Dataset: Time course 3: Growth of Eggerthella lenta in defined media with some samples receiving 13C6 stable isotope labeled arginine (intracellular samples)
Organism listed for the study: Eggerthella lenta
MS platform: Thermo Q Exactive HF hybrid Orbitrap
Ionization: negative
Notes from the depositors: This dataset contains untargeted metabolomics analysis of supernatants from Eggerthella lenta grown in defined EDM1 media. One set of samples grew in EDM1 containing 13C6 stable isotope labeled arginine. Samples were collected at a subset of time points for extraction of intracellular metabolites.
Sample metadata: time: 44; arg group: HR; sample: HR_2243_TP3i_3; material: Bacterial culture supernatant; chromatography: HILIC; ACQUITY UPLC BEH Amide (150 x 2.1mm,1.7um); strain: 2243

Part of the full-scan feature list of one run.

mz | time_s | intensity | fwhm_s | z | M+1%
447.7774 | 249 | 1.5e4 | 11 | - | -
259.8366 | 250 | 6.9e4 | 9 | - | -
257.8391 | 250 | 5.2e4 | 10 | - | -
281.7553 | 250 | 3.5e4 | 12 | - | -
330.6581 | 250 | 2.8e4 | 9 | - | -
291.2003 | 250 | 2.5e4 | 18 | - | -
124.9243 | 251 | 1.3e5 | 4 | - | -
260.7679 | 251 | 1.1e5 | 9 | - | -
305.6795 | 251 | 5.6e4 | 11 | - | -
236.9298 | 251 | 3.8e4 | 35 | - | -
394.6643 | 251 | 3.0e4 | 7 | - | -
218.8962 | 251 | 2.7e4 | 10 | - | -
385.7866 | 251 | 2.7e4 | 6 | - | -
305.8423 | 251 | 2.6e4 | 15 | - | -
313.7954 | 251 | 2.6e4 | 14 | - | -
341.7609 | 251 | 1.9e4 | 6 | - | -
423.7358 | 251 | 1.5e4 | 8 | - | -
182.8250 | 252 | 1.8e5 | 8 | - | -
355.7482 | 252 | 1.8e5 | 8 | - | -
126.9223 | 252 | 1.7e5 | 5 | - | -
106.0695 | 252 | 1.6e5 | 6 | - | -
267.8505 | 252 | 1.4e5 | 10 | 1 | 14
265.8523 | 252 | 1.3e5 | 14 | - | -
261.8159 | 252 | 1.2e5 | 11 | - | -
349.7141 | 252 | 1.2e5 | 11 | - | -
303.7862 | 252 | 9.7e4 | 7 | - | -
180.8271 | 252 | 9.3e4 | 9 | - | -
353.7504 | 252 | 8.7e4 | 10 | - | -
184.8229 | 252 | 8.6e4 | 9 | - | -
301.6833 | 252 | 8.1e4 | 12 | - | -
207.8469 | 252 | 7.6e4 | 9 | - | -
209.8450 | 252 | 7.3e4 | 10 | - | -
251.7870 | 252 | 6.8e4 | 13 | - | -
178.8442 | 252 | 5.4e4 | 7 | - | -
351.7897 | 252 | 4.6e4 | 9 | - | -
358.6745 | 252 | 4.1e4 | 8 | - | -
299.6852 | 252 | 3.8e4 | 11 | - | -
383.7130 | 252 | 3.8e4 | 7 | - | -
299.7320 | 252 | 3.8e4 | 6 | - | -
146.9063 | 252 | 3.7e4 | 6 | - | -
198.7991 | 252 | 3.6e4 | 8 | - | -
269.7375 | 252 | 3.5e4 | 8 | - | -
182.8573 | 252 | 3.4e4 | 11 | - | -
349.7916 | 252 | 3.2e4 | 7 | - | -
369.6138 | 252 | 3.2e4 | 7 | - | -
307.7450 | 252 | 3.0e4 | 8 | - | -
339.7630 | 252 | 2.6e4 | 9 | - | -
353.7873 | 252 | 2.6e4 | 7 | - | -
246.7459 | 252 | 2.5e4 | 12 | - | -
223.8606 | 252 | 2.5e4 | 9 | - | -
319.8292 | 252 | 2.4e4 | 15 | - | -
311.7406 | 252 | 2.4e4 | 10 | - | -
321.8273 | 252 | 2.3e4 | 11 | - | -
331.1865 | 252 | 2.3e4 | 20 | - | -
199.8160 | 252 | 2.3e4 | 10 | - | -
272.7686 | 252 | 2.1e4 | 6 | - | -
220.8942 | 252 | 2.0e4 | 8 | - | -
294.5947 | 252 | 1.9e4 | 6 | - | -
381.7148 | 252 | 1.7e4 | 6 | - | -
135.9451 | 252 | 1.6e4 | 43 | - | -
82.9144 | 252 | 1.5e4 | 6 | - | -
222.7713 | 252 | 1.5e4 | 7 | - | -
146.9716 | 252 | 1.5e4 | 32 | - | -
150.0786 | 252 | 1.9e5 | 5 | - | -
335.6507 | 252 | 1.1e5 | 8 | - | -
303.6814 | 252 | 1.1e5 | 11 | - | -
343.6822 | 252 | 9.2e4 | 6 | - | -
158.8451 | 252 | 8.9e4 | 6 | - | -
357.7459 | 252 | 7.9e4 | 9 | - | -
295.6891 | 252 | 6.6e4 | 8 | - | -
243.7655 | 252 | 6.3e4 | 7 | - | -
258.7699 | 252 | 6.0e4 | 11 | - | -
180.8420 | 252 | 5.6e4 | 7 | - | -
309.7425 | 252 | 5.4e4 | 8 | - | -
262.7659 | 252 | 5.4e4 | 9 | - | -
290.6954 | 252 | 4.6e4 | 7 | - | -
232.0027 | 252 | 3.6e4 | 5 | - | -
241.7677 | 252 | 3.5e4 | 7 | - | -
203.9030 | 252 | 3.4e4 | 6 | - | -
385.7106 | 252 | 3.3e4 | 8 | - | -
230.0049 | 252 | 3.3e4 | 5 | - | -
245.7637 | 252 | 3.3e4 | 7 | - | -
207.8989 | 252 | 3.1e4 | 7 | - | -
148.9042 | 252 | 3.0e4 | 11 | - | -
166.8437 | 252 | 2.7e4 | 10 | - | -
251.7395 | 252 | 2.6e4 | 12 | - | -
149.0753 | 252 | 2.5e4 | 4 | - | -
435.6737 | 252 | 2.5e4 | 6 | - | -
296.7781 | 252 | 2.4e4 | 6 | - | -
276.8204 | 252 | 2.2e4 | 6 | - | -
375.7364 | 252 | 2.1e4 | 6 | - | -
74.1723 | 252 | 2.0e4 | 8 | - | -
354.6789 | 252 | 1.9e4 | 6 | - | -
373.7376 | 252 | 1.8e4 | 5 | - | -
74.1734 | 252 | 1.6e4 | 7 | - | -
412.1184 | 252 | 1.6e4 | 7 | - | -
117.0216 | 252 | 1.6e4 | 17 | - | -
200.7970 | 252 | 1.5e4 | 8 | - | -
177.8696 | 253 | 8.6e4 | 6 | - | -
205.9009 | 253 | 6.6e4 | 8 | - | -
175.8717 | 253 | 4.5e4 | 6 | - | -
179.8674 | 253 | 3.8e4 | 6 | - | -
385.6755 | 253 | 2.6e4 | 9 | - | -
215.7703 | 253 | 2.1e4 | 7 | - | -
297.7344 | 254 | 1.8e5 | 9 | - | -
431.7158 | 254 | 6.7e4 | 8 | - | -
301.7882 | 254 | 5.6e4 | 9 | - | -
300.6831 | 254 | 3.5e4 | 6 | - | -
306.6892 | 254 | 3.4e4 | 7 | - | -
253.7843 | 254 | 3.2e4 | 13 | - | -
308.6870 | 254 | 2.8e4 | 6 | - | -
311.6898 | 254 | 2.2e4 | 5 | - | -
262.7395 | 254 | 1.8e4 | 5 | - | -
93.4023 | 254 | 1.8e4 | 6 | - | -
197.8182 | 254 | 1.6e4 | 10 | - | -
93.4040 | 254 | 1.5e4 | 6 | - | -
226.8472 | 254 | 1.3e5 | 11 | - | -
293.7391 | 254 | 1.3e5 | 7 | - | -
307.7636 | 254 | 1.3e5 | 7 | - | -
224.8492 | 254 | 1.2e5 | 12 | 1 | 10
337.6888 | 254 | 1.1e5 | 6 | - | -
409.1170 | 254 | 1.0e5 | 8 | 1 | 18
270.9462 | 254 | 1.0e5 | 9 | - | -
272.9441 | 254 | 8.6e4 | 10 | - | -
405.7306 | 254 | 7.1e4 | 12 | 1 | 21
433.7136 | 254 | 6.5e4 | 9 | - | -
80.9309 | 254 | 6.5e4 | 6 | - | -
271.8450 | 254 | 5.7e4 | 9 | - | -
346.7189 | 254 | 5.5e4 | 12 | - | -
249.7893 | 254 | 5.1e4 | 13 | - | -
403.7329 | 254 | 4.9e4 | 12 | - | -
305.7840 | 254 | 4.7e4 | 7 | - | -
313.6873 | 254 | 4.1e4 | 8 | - | -
348.7166 | 254 | 3.9e4 | 11 | - | -
315.6850 | 254 | 3.9e4 | 7 | - | -
389.7640 | 254 | 3.8e4 | 12 | - | -
180.8594 | 254 | 3.4e4 | 12 | - | -
310.7507 | 254 | 3.0e4 | 7 | - | -
277.1843 | 254 | 2.9e4 | 12 | - | -
80.9143 | 254 | 2.9e4 | 6 | - | -
274.8227 | 254 | 2.8e4 | 6 | - | -
168.8416 | 254 | 2.6e4 | 9 | - | -
433.6762 | 254 | 2.4e4 | 5 | - | -
435.7116 | 254 | 2.3e4 | 9 | - | -
93.9017 | 254 | 2.2e4 | 6 | - | -
216.8982 | 254 | 2.2e4 | 9 | - | -
221.8626 | 254 | 2.2e4 | 9 | - | -
73.6727 | 254 | 2.1e4 | 8 | - | -
93.9035 | 254 | 2.1e4 | 6 | - | -
170.9294 | 254 | 2.1e4 | 8 | - | -
383.7883 | 254 | 2.0e4 | 15 | - | -
267.7399 | 254 | 1.7e4 | 7 | - | -
317.6829 | 254 | 1.6e4 | 6 | - | -
97.9173 | 254 | 1.5e4 | 5 | - | -
309.8006 | 255 | 6.5e4 | 15 | - | -
68.0142 | 255 | 5.6e4 | 63 | - | -
273.7649 | 255 | 4.3e4 | 12 | - | -
356.6767 | 255 | 3.9e4 | 9 | - | -
263.8132 | 255 | 3.2e4 | 9 | - | -
429.7179 | 255 | 3.1e4 | 8 | - | -
372.7382 | 255 | 2.9e4 | 11 | - | -
385.7685 | 255 | 2.8e4 | 11 | - | -
325.6644 | 255 | 2.8e4 | 8 | - | -
328.7555 | 255 | 2.8e4 | 11 | - | -
231.7652 | 255 | 2.7e4 | 12 | - | -
271.7351 | 255 | 2.4e4 | 8 | - | -
168.9313 | 255 | 2.4e4 | 9 | - | -
419.7073 | 255 | 2.3e4 | 8 | - | -
330.7537 | 255 | 1.5e4 | 8 | - | -
311.7983 | 256 | 7.9e4 | 15 | - | -
265.7928 | 256 | 4.0e4 | 14 | - | -
229.7673 | 256 | 1.7e4 | 4 | - | -
274.7642 | 256 | 1.5e4 | 4 | - | -
220.7669 | 257 | 2.0e5 | 16 | - | -
361.7811 | 257 | 5.2e4 | 8 | - | -
262.8273 | 257 | 3.9e4 | 7 | - | -
312.7272 | 257 | 3.2e4 | 14 | - | -
311.8250 | 257 | 2.5e4 | 9 | - | -
302.7694 | 257 | 2.3e4 | 15 | - | -
310.7293 | 257 | 1.9e4 | 12 | - | -
300.7717 | 257 | 1.7e4 | 8 | - | -
204.7915 | 258 | 2.1e5 | 8 | - | -
243.7553 | 258 | 8.7e4 | 6 | - | -
226.7611 | 258 | 8.4e4 | 15 | - | -
239.7606 | 258 | 6.8e4 | 7 | - | -
241.8395 | 258 | 6.0e4 | 9 | - | -
243.8374 | 258 | 5.8e4 | 7 | - | -
187.8152 | 258 | 4.6e4 | 8 | - | -
216.8182 | 258 | 4.4e4 | 7 | - | -
359.7834 | 258 | 4.2e4 | 9 | - | -
214.8207 | 258 | 4.0e4 | 11 | - | -
185.8175 | 258 | 3.7e4 | 7 | - | -
256.8344 | 258 | 3.4e4 | 7 | - | -
305.0128 | 258 | 3.3e4 | 9 | - | -
212.8366 | 258 | 2.8e4 | 7 | - | -
214.8347 | 258 | 2.7e4 | 4 | - | -
257.8325 | 258 | 2.5e4 | 8 | - | -
268.7774 | 258 | 2.2e4 | 9 | - | -
210.7837 | 258 | 2.2e4 | 7 | - | -
245.7526 | 258 | 2.1e4 | 6 | - | -
